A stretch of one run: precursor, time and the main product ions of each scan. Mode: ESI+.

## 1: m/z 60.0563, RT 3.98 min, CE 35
53.657 , 1
55.625 , 1
57.294 , 1
57.697 , 1
60.056 , 100

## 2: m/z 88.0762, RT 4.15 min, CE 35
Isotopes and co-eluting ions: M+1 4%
64.882 , 1
70.066 , 3
72.045 , 5
88.076 , 100

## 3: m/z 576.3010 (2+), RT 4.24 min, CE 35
110.072 , 59
183.149 , 34
211.144 , 36
217.118 , 85
223.155 , 29
235.119 , 56
251.150 , 34
266.125 , 39
314.171 , 100
363.177 , 31

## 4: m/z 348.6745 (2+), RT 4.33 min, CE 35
72.081 , 100
86.097 , 46
110.072 , 16
129.102 , 11
156.077 , 55
157.097 , 9
187.108 , 9
201.124 , 52
217.082 , 9
313.139 , 15

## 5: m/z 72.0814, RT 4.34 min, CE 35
53.039 , 5
55.055 , 100
56.050 , 18
57.058 , 32
72.081 , 71

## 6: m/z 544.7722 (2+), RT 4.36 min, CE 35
86.061 , 96
120.081 , 74
143.082 , 43
171.076 , 85
177.102 , 69
244.166 , 33
301.187 , 33
442.727 , 100
443.228 , 46
643.341 , 33

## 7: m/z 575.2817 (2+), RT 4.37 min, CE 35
86.061 , 55
86.097 , 54
129.102 , 47
155.082 , 50
171.076 , 100
226.119 , 70
284.124 , 50
301.151 , 62
471.220 , 75
509.235 , 89

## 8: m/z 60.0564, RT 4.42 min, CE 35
59.061 , 11
59.896 , 1
60.045 , 15
60.056 , 100
60.088 , 1

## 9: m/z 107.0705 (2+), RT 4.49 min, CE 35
56.516 , 9
57.397 , 11
57.696 , 9
60.045 , 14
70.000 , 10
79.055 , 100
84.489 , 10
101.785 , 9
111.407 , 10
119.273 , 9

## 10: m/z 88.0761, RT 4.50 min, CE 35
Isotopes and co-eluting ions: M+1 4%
59.917 , 1
70.066 , 4
72.045 , 1
73.108 , 1
88.076 , 100

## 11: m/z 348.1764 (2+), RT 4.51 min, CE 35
72.081 , 47
86.097 , 73
132.102 , 36
156.077 , 31
189.087 , 16
201.123 , 100
217.082 , 17
229.118 , 13
235.092 , 15
330.166 , 10

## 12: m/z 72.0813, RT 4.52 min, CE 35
55.055 , 100
56.050 , 18
57.058 , 29
72.081 , 74

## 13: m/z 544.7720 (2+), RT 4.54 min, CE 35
86.061 , 100
120.081 , 70
143.081 , 42
171.076 , 78
177.102 , 71
244.165 , 35
301.187 , 40
442.727 , 96
443.228 , 43
771.398 , 27

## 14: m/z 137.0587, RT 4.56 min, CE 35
94.040 , 19
119.035 , 48
137.059 , 100

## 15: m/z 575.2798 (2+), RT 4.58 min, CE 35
86.061 , 51
86.097 , 37
143.082 , 44
155.082 , 39
171.077 , 100
226.118 , 51
284.123 , 50
301.150 , 58
471.220 , 81
509.236 , 92

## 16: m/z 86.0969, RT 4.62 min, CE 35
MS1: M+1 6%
53.003 , 12
57.058 , 7
58.066 , 6
69.071 , 49
86.097 , 100

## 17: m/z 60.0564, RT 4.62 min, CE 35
59.061 , 7
60.045 , 13
60.056 , 100
60.083 , 1

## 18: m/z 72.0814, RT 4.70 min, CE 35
53.039 , 8
55.055 , 100
55.587 , 4
56.050 , 22
57.058 , 22
72.081 , 62

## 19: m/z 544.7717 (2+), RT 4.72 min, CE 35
86.061 , 87
120.081 , 57
143.081 , 48
171.076 , 71
177.102 , 66
244.165 , 38
301.187 , 36
442.727 , 100
443.229 , 44
771.401 , 26

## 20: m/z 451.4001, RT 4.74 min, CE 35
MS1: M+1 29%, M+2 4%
114.066 , 100

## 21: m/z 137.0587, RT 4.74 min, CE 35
82.015 , 10
86.931 , 11
94.040 , 19
119.035 , 54
137.059 , 100

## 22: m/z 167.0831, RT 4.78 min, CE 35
120.081 , 100
121.084 , 21

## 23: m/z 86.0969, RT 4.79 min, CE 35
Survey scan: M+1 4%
53.003 , 8
60.032 , 7
69.071 , 38
81.941 , 5
86.097 , 100

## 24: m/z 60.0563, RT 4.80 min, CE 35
59.061 , 8
60.045 , 14
60.056 , 100

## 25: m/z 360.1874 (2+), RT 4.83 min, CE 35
84.081 , 40
86.097 , 29
114.066 , 61
116.071 , 30
129.102 , 100
133.061 , 31
147.077 , 33
157.098 , 37
187.071 , 32
204.098 , 56

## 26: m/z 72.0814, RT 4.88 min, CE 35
55.055 , 100
56.050 , 18
57.058 , 30
64.622 , 5
67.058 , 4
67.267 , 4
69.944 , 5
70.006 , 5
70.028 , 4
72.081 , 58

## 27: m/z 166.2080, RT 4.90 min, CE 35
120.081 , 100
121.084 , 5

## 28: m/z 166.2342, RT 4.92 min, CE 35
120.081 , 100
121.084 , 7

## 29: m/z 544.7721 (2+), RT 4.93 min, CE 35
86.061 , 85
120.081 , 64
143.082 , 36
171.077 , 52
177.102 , 48
244.166 , 29
301.186 , 26
442.727 , 100
443.228 , 32
643.341 , 24

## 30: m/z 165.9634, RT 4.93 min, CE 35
120.081 , 100

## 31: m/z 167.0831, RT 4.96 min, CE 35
120.081 , 100
121.084 , 20

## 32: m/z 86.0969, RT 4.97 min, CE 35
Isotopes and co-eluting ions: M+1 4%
53.003 , 5
56.069 , 5
57.058 , 5
69.071 , 37
86.097 , 100

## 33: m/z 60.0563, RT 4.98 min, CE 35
59.061 , 8
60.045 , 15
60.056 , 100

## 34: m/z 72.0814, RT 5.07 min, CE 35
53.039 , 8
55.055 , 100
56.050 , 23
57.058 , 31
61.931 , 4
64.628 , 5
67.157 , 4
67.196 , 4
72.081 , 69

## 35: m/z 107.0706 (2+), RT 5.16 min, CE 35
51.315 , 5
58.066 , 6
62.154 , 6
64.642 , 6
67.257 , 7
70.109 , 5
72.941 , 6
79.055 , 100
143.763 , 6
203.804 , 13

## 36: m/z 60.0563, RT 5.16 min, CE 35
59.061 , 6
60.045 , 13
60.056 , 100

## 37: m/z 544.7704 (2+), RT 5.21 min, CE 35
86.061 , 95
120.081 , 67
143.082 , 39
171.076 , 81
177.102 , 65
242.113 , 30
244.166 , 33
301.186 , 38
442.727 , 100
443.229 , 58

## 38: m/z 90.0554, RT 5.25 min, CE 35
63.050 , 13
70.000 , 15
72.045 , 100
72.082 , 37

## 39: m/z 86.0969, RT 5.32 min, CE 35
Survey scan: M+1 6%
53.003 , 14
64.712 , 8
65.157 , 7
67.326 , 7
69.071 , 40
70.138 , 6
70.154 , 6
76.235 , 7
79.552 , 7
86.097 , 100

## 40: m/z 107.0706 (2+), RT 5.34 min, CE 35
58.066 , 32
60.045 , 20
69.891 , 18
72.781 , 17
79.055 , 100
79.305 , 16
94.933 , 18
103.164 , 16
109.889 , 17
122.686 , 16

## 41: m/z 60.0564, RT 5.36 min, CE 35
59.061 , 6
60.045 , 15
60.056 , 100

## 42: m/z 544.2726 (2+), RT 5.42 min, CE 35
86.061 , 39
86.097 , 26
127.087 , 80
129.102 , 35
155.081 , 98
171.077 , 36
226.118 , 49
244.129 , 39
301.150 , 100
442.727 , 51

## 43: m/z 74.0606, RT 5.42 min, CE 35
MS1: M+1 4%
56.050 , 100
57.034 , 38
74.061 , 100

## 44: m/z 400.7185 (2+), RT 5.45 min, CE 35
70.066 , 41
84.081 , 95
124.087 , 44
129.102 , 100
136.076 , 22
170.092 , 98
183.149 , 22
281.124 , 27
299.135 , 26
509.272 , 28

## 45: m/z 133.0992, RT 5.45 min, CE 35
70.047 , 4
86.097 , 100
87.100 , 21

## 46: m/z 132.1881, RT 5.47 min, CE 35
86.097 , 100

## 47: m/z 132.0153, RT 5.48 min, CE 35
86.097 , 100

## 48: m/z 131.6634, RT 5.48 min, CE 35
86.097 , 100

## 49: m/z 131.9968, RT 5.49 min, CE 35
86.097 , 100

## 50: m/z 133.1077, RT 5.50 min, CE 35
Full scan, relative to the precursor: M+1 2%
86.097 , 100
87.100 , 19

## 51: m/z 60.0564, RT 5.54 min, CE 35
59.061 , 6
60.045 , 21
60.056 , 100

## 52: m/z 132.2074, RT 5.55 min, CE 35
86.097 , 100

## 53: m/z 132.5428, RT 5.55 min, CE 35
86.097 , 100
87.100 , 6

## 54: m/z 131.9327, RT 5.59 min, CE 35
86.097 , 100

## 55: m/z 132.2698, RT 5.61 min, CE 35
86.097 , 100
87.100 , 4

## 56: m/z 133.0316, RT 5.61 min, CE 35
86.097 , 100
87.100 , 11

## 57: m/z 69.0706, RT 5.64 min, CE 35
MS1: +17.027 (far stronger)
51.968 , 90
53.003 , 94
62.593 , 86
64.517 , 95
64.679 , 92
67.301 , 84
67.326 , 94
67.328 , 100
67.343 , 88
67.375 , 85

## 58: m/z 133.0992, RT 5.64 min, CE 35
60.155 , 5
60.259 , 5
67.234 , 5
67.333 , 5
70.169 , 5
70.223 , 5
70.247 , 4
86.097 , 100
87.100 , 20
112.296 , 4

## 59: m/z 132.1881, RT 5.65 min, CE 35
86.097 , 100

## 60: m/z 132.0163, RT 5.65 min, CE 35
86.097 , 100

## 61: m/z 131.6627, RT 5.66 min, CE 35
86.097 , 100

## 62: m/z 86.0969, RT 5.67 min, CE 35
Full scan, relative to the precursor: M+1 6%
53.003 , 12
57.058 , 6
59.921 , 7
59.979 , 6
69.070 , 25
86.097 , 100

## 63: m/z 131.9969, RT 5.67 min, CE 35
86.097 , 100

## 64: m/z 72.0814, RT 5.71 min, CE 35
53.039 , 6
54.831 , 5
55.055 , 100
56.050 , 15
57.058 , 29
59.801 , 6
59.853 , 5
64.642 , 5
66.472 , 5
72.081 , 72

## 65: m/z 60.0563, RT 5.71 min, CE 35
50.052 , 1
60.056 , 100

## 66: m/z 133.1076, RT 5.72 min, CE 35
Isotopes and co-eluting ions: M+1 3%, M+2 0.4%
86.097 , 100
87.100 , 21

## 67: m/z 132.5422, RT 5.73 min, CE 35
86.097 , 100
87.100 , 7

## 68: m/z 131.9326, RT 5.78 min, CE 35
86.097 , 100

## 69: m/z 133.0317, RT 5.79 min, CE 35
86.097 , 100
87.100 , 13

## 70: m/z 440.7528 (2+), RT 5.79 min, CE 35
70.066 , 100
72.081 , 37
86.097 , 45
127.087 , 62
132.102 , 68
141.102 , 27
155.081 , 57
362.708 , 36
556.320 , 44
627.356 , 30

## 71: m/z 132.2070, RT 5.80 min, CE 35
69.071 , 5
86.097 , 100

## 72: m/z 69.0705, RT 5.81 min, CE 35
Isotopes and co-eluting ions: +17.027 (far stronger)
50.733 , 43
53.003 , 100
53.616 , 40
56.062 , 46
57.345 , 37
60.463 , 47
64.605 , 45
67.333 , 60
69.071 , 48

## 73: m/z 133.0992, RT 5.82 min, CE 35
61.011 , 5
69.071 , 5
86.097 , 100
87.027 , 9
87.100 , 16

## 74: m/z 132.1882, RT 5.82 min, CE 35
69.071 , 4
86.097 , 100

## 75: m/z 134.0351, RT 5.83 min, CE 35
61.011 , 19
70.074 , 5
85.029 , 4
86.097 , 38
87.027 , 45
87.100 , 100
88.030 , 4
88.104 , 4

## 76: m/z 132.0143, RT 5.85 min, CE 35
69.071 , 7
86.097 , 100

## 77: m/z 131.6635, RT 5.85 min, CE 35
69.071 , 7
86.097 , 100

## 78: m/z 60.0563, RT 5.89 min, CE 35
59.061 , 5
60.024 , 1
60.045 , 14
60.056 , 100

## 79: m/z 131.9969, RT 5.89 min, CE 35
69.071 , 7
86.097 , 100

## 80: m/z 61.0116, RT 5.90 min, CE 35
60.045 , 15
60.056 , 100
61.011 , 9
61.040 , 3
61.053 , 1
61.060 , 1

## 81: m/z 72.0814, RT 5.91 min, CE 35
55.055 , 100
56.050 , 13
57.058 , 32
72.081 , 78

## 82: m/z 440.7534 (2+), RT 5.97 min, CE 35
70.066 , 77
72.081 , 28
86.097 , 28
127.087 , 41
132.102 , 47
137.046 , 100
155.081 , 36
173.092 , 29
362.708 , 27
556.321 , 34

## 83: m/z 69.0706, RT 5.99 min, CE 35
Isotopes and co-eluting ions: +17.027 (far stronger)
53.003 , 100
64.458 , 44

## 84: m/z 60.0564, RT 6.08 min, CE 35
59.061 , 5
60.056 , 100
60.083 , 1

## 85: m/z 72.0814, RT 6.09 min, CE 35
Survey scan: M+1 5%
55.055 , 100
56.050 , 7
57.058 , 34
72.081 , 78

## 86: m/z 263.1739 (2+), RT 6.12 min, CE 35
70.066 , 67
84.081 , 18
86.097 , 100
87.100 , 20
130.086 , 17
147.113 , 18
157.134 , 68
244.165 , 42
246.087 , 21
341.218 , 41

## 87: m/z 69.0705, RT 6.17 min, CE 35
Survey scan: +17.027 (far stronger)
53.003 , 97
61.972 , 78
62.055 , 91
64.361 , 91
64.551 , 100
64.563 , 85
67.150 , 82
67.194 , 92

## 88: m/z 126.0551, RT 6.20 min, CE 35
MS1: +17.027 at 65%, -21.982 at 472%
65.964 , 3
85.051 , 6
126.055 , 100

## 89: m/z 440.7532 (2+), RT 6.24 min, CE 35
70.066 , 100
72.081 , 52
86.097 , 53
104.071 , 62
110.072 , 44
127.087 , 60
132.102 , 64
137.046 , 54
155.082 , 38
556.321 , 38

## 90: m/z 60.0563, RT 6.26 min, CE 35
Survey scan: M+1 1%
59.061 , 6
60.056 , 100

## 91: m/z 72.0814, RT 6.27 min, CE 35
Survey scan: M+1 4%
55.055 , 100
56.050 , 8
57.058 , 30
72.081 , 73

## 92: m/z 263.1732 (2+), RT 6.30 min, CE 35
70.066 , 46
84.081 , 12
86.097 , 100
129.102 , 20
130.086 , 12
147.113 , 25
157.134 , 95
226.155 , 14
244.166 , 73
341.218 , 49

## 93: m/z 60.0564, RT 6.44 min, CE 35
59.061 , 5
60.056 , 100

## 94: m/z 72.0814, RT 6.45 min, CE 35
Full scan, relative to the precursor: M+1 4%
55.055 , 100
56.050 , 6
57.058 , 31
72.081 , 72

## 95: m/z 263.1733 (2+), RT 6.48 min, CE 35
70.066 , 47
84.081 , 12
86.097 , 95
129.102 , 15
130.086 , 12
147.113 , 20
157.134 , 100
226.155 , 13
244.166 , 77
341.219 , 54

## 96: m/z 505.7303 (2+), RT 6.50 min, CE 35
70.066 , 100
72.081 , 21
127.087 , 18
129.102 , 23
147.113 , 12
155.082 , 29
188.070 , 22
235.144 , 12
244.129 , 51
244.166 , 61

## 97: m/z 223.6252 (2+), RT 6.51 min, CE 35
56.050 , 62
70.066 , 68
74.061 , 42
84.081 , 52
104.053 , 100
147.113 , 48
175.090 , 33
199.624 , 36
244.166 , 81
315.203 , 33

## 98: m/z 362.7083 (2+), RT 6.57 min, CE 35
70.066 , 63
72.081 , 71
127.087 , 32
143.118 , 100
155.082 , 26
171.113 , 21
249.145 , 23
255.145 , 18
400.231 , 32
554.304 , 36

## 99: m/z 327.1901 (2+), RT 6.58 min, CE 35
70.066 , 100
72.081 , 68
112.087 , 16
127.087 , 24
212.095 , 15
249.145 , 56
255.145 , 16
329.193 , 27
400.230 , 57
554.303 , 21

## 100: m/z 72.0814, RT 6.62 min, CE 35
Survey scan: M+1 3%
55.055 , 100
56.050 , 6
57.058 , 31
72.081 , 65

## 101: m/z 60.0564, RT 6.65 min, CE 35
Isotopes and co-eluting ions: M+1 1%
59.061 , 5
60.056 , 100
60.083 , 1

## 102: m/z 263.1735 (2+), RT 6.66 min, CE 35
70.066 , 57
86.097 , 93
87.100 , 18
129.103 , 17
146.027 , 18
147.113 , 22
157.134 , 100
244.166 , 73
304.871 , 23
341.218 , 36

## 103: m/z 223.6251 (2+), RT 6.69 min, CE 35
56.050 , 57
70.066 , 73
74.061 , 35
84.081 , 60
104.053 , 100
129.102 , 42
130.087 , 33
141.102 , 31
147.113 , 48
244.166 , 84

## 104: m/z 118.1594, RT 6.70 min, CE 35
55.055 , 9
72.081 , 100

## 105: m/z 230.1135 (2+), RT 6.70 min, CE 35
56.050 , 5
70.066 , 36
104.053 , 7
149.071 , 7
166.098 , 6
175.119 , 5
184.108 , 100
213.087 , 6
230.113 , 28
329.193 , 8

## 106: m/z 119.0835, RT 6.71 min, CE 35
55.055 , 10
72.081 , 100
73.085 , 12

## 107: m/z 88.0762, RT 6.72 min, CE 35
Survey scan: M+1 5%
64.946 , 1
64.956 , 1
70.066 , 3
72.045 , 2
88.076 , 100

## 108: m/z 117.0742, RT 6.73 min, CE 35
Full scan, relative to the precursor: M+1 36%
55.055 , 8
70.066 , 11
72.081 , 100

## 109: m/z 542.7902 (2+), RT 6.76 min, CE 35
86.097 , 19
127.087 , 16
129.102 , 56
146.060 , 17
157.097 , 19
171.077 , 17
188.071 , 100
205.097 , 23
659.311 , 71
660.314 , 21

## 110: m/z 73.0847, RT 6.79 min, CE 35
55.055 , 100
56.050 , 7
56.058 , 7
57.058 , 32
73.085 , 5

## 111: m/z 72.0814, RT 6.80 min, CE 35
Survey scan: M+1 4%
55.055 , 100
56.050 , 6
57.058 , 30
72.081 , 70

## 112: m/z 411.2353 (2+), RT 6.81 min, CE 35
70.066 , 100
127.087 , 42
155.081 , 45
187.108 , 50
197.103 , 31
209.103 , 11
214.130 , 14
229.118 , 12
244.130 , 20
550.347 , 20

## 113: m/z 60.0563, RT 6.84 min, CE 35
59.061 , 6
60.030 , 1
60.056 , 100
60.083 , 1

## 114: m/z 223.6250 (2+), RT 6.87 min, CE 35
70.066 , 38
84.081 , 30
104.053 , 41
129.102 , 100
146.027 , 24
165.055 , 27
178.072 , 43
226.044 , 23
244.166 , 35
304.879 , 34

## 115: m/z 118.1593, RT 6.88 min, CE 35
55.055 , 9
72.081 , 100

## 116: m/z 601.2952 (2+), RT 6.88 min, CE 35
86.061 , 66
143.082 , 44
171.076 , 70
244.166 , 54
285.119 , 53
301.187 , 32
414.234 , 100
508.264 , 40
508.762 , 33
618.324 , 55

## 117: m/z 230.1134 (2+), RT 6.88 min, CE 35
56.050 , 9
61.011 , 6
70.066 , 100
104.053 , 15
133.061 , 8
175.119 , 10
184.108 , 78
213.087 , 14
230.113 , 46
329.193 , 16

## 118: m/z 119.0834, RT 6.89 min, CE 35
55.055 , 7
72.081 , 100
73.085 , 14

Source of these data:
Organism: Bacteroides fragilis
Mass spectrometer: Thermo Q-Exactive HF
Study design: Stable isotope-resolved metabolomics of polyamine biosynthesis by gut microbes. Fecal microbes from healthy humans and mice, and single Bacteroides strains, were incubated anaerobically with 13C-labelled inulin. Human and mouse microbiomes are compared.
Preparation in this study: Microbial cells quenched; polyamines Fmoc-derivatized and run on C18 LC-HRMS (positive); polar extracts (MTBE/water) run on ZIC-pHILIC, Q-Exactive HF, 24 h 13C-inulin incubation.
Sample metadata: time: 24 h; method: HILIC-HRMS; material: microbial cells; treatment: 13C-labelled inulin tracer; strain: ATCC 25285
Title: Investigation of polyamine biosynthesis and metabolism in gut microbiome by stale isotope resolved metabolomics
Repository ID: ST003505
